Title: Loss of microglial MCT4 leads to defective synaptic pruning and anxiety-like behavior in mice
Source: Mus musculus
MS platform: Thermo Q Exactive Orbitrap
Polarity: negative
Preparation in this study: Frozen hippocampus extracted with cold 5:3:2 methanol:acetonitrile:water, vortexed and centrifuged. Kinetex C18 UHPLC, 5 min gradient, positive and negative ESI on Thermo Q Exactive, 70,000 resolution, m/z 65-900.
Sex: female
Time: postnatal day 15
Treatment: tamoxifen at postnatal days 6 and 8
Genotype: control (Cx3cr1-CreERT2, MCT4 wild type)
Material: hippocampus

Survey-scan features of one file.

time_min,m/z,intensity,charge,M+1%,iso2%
0.40,158.949,2.9e3,-,-,-
0.41,121.941,5.1e3,-,-,-
0.41,146.922,4.2e3,-,-,-
0.41,159.101,3.4e3,-,-,-
0.41,233.867,3.3e3,-,-,-
0.41,76.011,3.2e3,-,-,-
0.41,204.991,3.0e3,-,-,-
0.41,186.876,2.9e3,-,-,-
0.41,123.038,2.8e3,-,-,-
0.41,171.005,2.6e3,-,-,-
0.42,222.976,7.9e3,-,-,-
0.42,162.102,3.6e3,-,-,-
0.42,238.912,3.1e3,-,-,-
0.43,118.013,3.9e3,-,-,-
0.43,192.928,3.7e3,-,-,-
0.43,146.027,3.6e3,-,-,-
0.43,288.947,3.5e3,-,-,-
0.43,214.896,3.2e3,-,-,-
0.43,191.983,2.8e3,-,-,-
0.43,144.998,5.5e3,-,-,-
0.43,102.932,3.3e3,-,-,-
0.44,152.970,5.7e3,-,-,-
0.44,136.968,3.6e3,-,-,-
0.44,136.039,2.9e3,-,-,-
0.45,99.990,1.1e4,-,-,-
0.45,93.945,3.9e3,-,-,-
0.45,130.963,2.9e3,-,-,-
0.48,214.948,4.9e3,-,-,-
0.48,190.929,3.9e3,-,-,-
0.48,302.963,3.5e3,-,-,-
0.48,171.019,3.1e3,-,-,-
0.49,196.943,1.9e4,-,-,-
0.49,224.938,1.5e4,-,-,-
0.49,159.014,7.3e3,-,-,-
0.49,228.964,6.6e3,-,-,-
0.49,270.975,5.9e3,-,-,-
0.49,180.965,4.1e3,-,-,-
0.49,192.948,3.9e3,-,-,-
0.49,184.937,3.7e3,-,-,-
0.49,212.936,3.7e3,-,-,-
0.49,75.026,2.8e3,-,-,-
0.49,146.960,7.9e4,-,-,-
0.49,132.981,5.7e4,-,-,-
0.49,118.965,4.7e4,-,-,-
0.49,238.954,1.9e4,-,-,-
0.49,172.993,1.2e4,-,-,-
0.49,220.995,8.2e3,-,-,-
0.49,178.932,6.7e3,-,-,-
0.49,172.885,6.4e3,-,-,-
0.49,242.979,5.9e3,-,-,-
0.49,161.912,4.0e3,-,-,-
0.50,342.044,6.1e4,-,-,-
0.50,240.051,2.6e4,-,-,-
0.50,187.009,2.1e4,-,-,-
0.50,172.060,1.7e4,-,-,-
0.51,114.018,7.7e4,-,-,-
0.51,216.051,5.4e4,-,-,-
0.51,370.056,4.9e4,-,-,-
0.51,200.055,3.9e4,-,-,-
0.51,607.173,2.7e4,-,-,-
0.51,404.130,1.9e4,-,-,-
0.51,128.526,1.5e4,-,-,-
0.52,376.043,2.7e4,-,-,-
0.52,175.997,2.0e4,-,-,-
0.52,159.984,1.8e4,-,-,-
0.52,478.131,6.6e4,-,-,-
0.52,232.939,6.6e4,-,-,-
0.52,462.066,5.3e4,-,-,-
0.52,289.067,5.2e4,-,-,-
0.52,289.981,4.9e4,-,-,-
0.52,405.008,4.8e4,-,-,-
0.52,401.050,4.1e4,-,-,-
0.52,291.977,3.5e4,-,-,-
0.52,536.068,3.1e4,-,-,-
0.52,628.055,2.5e4,-,-,-
0.52,276.963,2.5e4,-,-,-
0.52,587.029,2.1e4,-,-,-
0.52,155.045,1.6e4,-,-,-
0.52,271.057,1.6e4,-,-,-
0.53,257.993,9.9e4,-,-,-
0.53,173.008,9.8e4,-,-,-
0.53,274.966,9.6e4,-,-,-
0.53,145.013,9.5e4,-,-,-
0.53,330.044,8.6e4,-,-,-
0.53,275.088,7.9e4,-,-,-
0.53,256.043,7.1e4,-,-,-
0.53,275.017,6.9e4,-,-,-
0.53,336.050,6.1e4,-,-,-
0.53,242.027,6.0e4,-,-,-
0.53,205.035,6.0e4,-,-,-
0.53,67.343,5.7e4,-,-,-
0.53,201.561,5.5e4,-,-,-
0.53,290.979,4.9e4,-,-,-
0.53,406.005,4.6e4,-,-,-
0.53,604.069,4.5e4,-,-,-
0.53,563.112,4.5e4,-,-,-
0.53,145.049,4.4e4,-,-,-
0.53,236.023,4.1e4,-,-,-
0.53,281.044,4.1e4,-,-,-
0.53,293.990,3.9e4,-,-,-
0.53,314.049,3.9e4,-,-,-
0.53,334.027,3.7e4,-,-,-
0.53,302.099,3.7e4,-,-,-
0.53,309.039,3.6e4,-,-,-
0.53,201.025,3.4e4,-,-,-
0.53,275.964,3.2e4,-,-,-
0.53,244.046,3.2e4,-,-,-
0.53,152.985,3.0e4,-,-,-
0.53,231.031,2.9e4,-,-,-
0.53,100.932,2.9e4,-,-,-
0.53,243.062,2.9e4,-,-,-
0.53,151.526,2.8e4,-,-,-
0.53,318.094,2.7e4,-,-,-
0.53,353.029,2.7e4,-,-,-
0.53,353.004,2.6e4,-,-,-
0.53,167.521,2.6e4,-,-,-
0.53,230.981,1.4e4,-,-,-
0.53,317.098,9.6e4,-,-,-
0.53,207.014,9.5e4,-,-,-
0.53,247.057,8.5e4,-,-,-
0.53,306.066,7.9e4,-,-,-
0.53,421.987,6.4e4,-,-,-
0.53,231.061,6.2e4,-,-,-
0.53,210.028,5.3e4,-,-,-
0.53,333.028,4.9e4,-,-,-
0.53,456.052,4.0e4,-,-,-
0.53,402.995,3.4e4,-,-,-
0.53,546.064,3.2e4,-,-,-
0.53,98.954,3.0e4,-,-,-
0.53,352.045,2.7e4,-,-,-
0.53,516.053,2.7e4,-,-,-
0.53,306.040,2.7e4,-,-,-
0.53,358.947,2.5e4,-,-,-
0.53,131.047,2.5e4,-,-,-
0.53,308.062,2.3e4,-,-,-
0.54,583.058,5.8e4,-,-,-
0.54,268.916,5.2e4,-,-,-
0.54,307.958,3.0e4,-,-,-
0.54,261.038,2.9e4,-,-,-
0.54,258.073,2.5e4,-,-,-
0.54,99.044,2.0e4,-,-,-
0.55,306.960,9.6e4,-,-,-
0.55,246.939,4.7e4,-,-,-
0.55,199.001,3.9e4,-,-,-
0.55,386.033,3.4e4,-,-,-
0.55,313.066,2.1e4,-,-,-
0.55,369.994,8.5e4,-,-,-
0.55,382.550,7.3e4,-,-,-
0.55,387.010,6.7e4,-,-,-
0.55,103.002,6.1e4,-,-,-
0.55,230.991,6.0e4,-,-,-
0.55,254.959,5.2e4,-,-,-
0.55,656.041,5.2e4,-,-,-
0.55,398.025,5.1e4,-,-,-
0.56,488.876,9.4e4,-,-,-
0.56,402.037,8.9e4,-,-,-
0.56,518.982,8.0e4,-,-,-
0.56,251.989,7.7e4,-,-,-
0.56,363.981,6.8e4,-,-,-
0.56,197.894,6.3e4,-,-,-
0.56,371.014,6.2e4,-,-,-
0.56,470.081,6.0e4,-,-,-
0.56,80.962,5.9e4,-,-,-
0.56,178.939,5.5e4,-,-,-
0.56,198.917,4.9e4,-,-,-
0.56,337.082,4.6e4,-,-,-
0.56,138.979,4.5e4,-,-,-
0.56,178.883,3.8e4,-,-,-
0.56,154.974,3.8e4,-,-,-
0.56,281.969,3.8e4,-,-,-
0.56,171.040,3.8e4,-,-,-
0.56,428.846,3.8e4,-,-,-
0.56,262.984,3.7e4,-,-,-
0.56,280.022,3.7e4,-,-,-
0.56,257.006,3.6e4,-,-,-
0.56,99.924,2.0e4,-,-,-
0.56,189.051,9.5e4,-,-,-
0.56,341.999,8.8e4,-,-,-
0.56,253.049,6.7e4,-,-,-
0.56,391.076,6.6e4,-,-,-
0.56,315.081,5.8e4,-,-,-
0.56,331.071,5.7e4,-,-,-
0.56,243.027,5.1e4,-,-,-
0.56,709.117,5.1e4,-,-,-
0.56,290.099,3.4e4,-,-,-
0.57,320.055,9.7e4,-,-,-
0.57,344.075,9.2e4,-,-,-
0.57,258.038,8.2e4,-,-,-
0.57,238.939,7.8e4,-,-,-
0.57,248.968,7.2e4,-,-,-
0.57,241.011,7.1e4,-,-,-
0.57,224.924,7.0e4,-,-,-
0.57,275.125,7.0e4,-,-,-
0.57,274.104,6.5e4,-,-,-
0.57,433.942,6.1e4,-,-,-
0.57,429.021,5.2e4,-,-,-
0.57,261.986,5.0e4,-,-,-
0.57,331.045,4.6e4,-,-,-
0.57,193.034,4.0e4,-,-,-
0.57,260.088,3.8e4,-,-,-
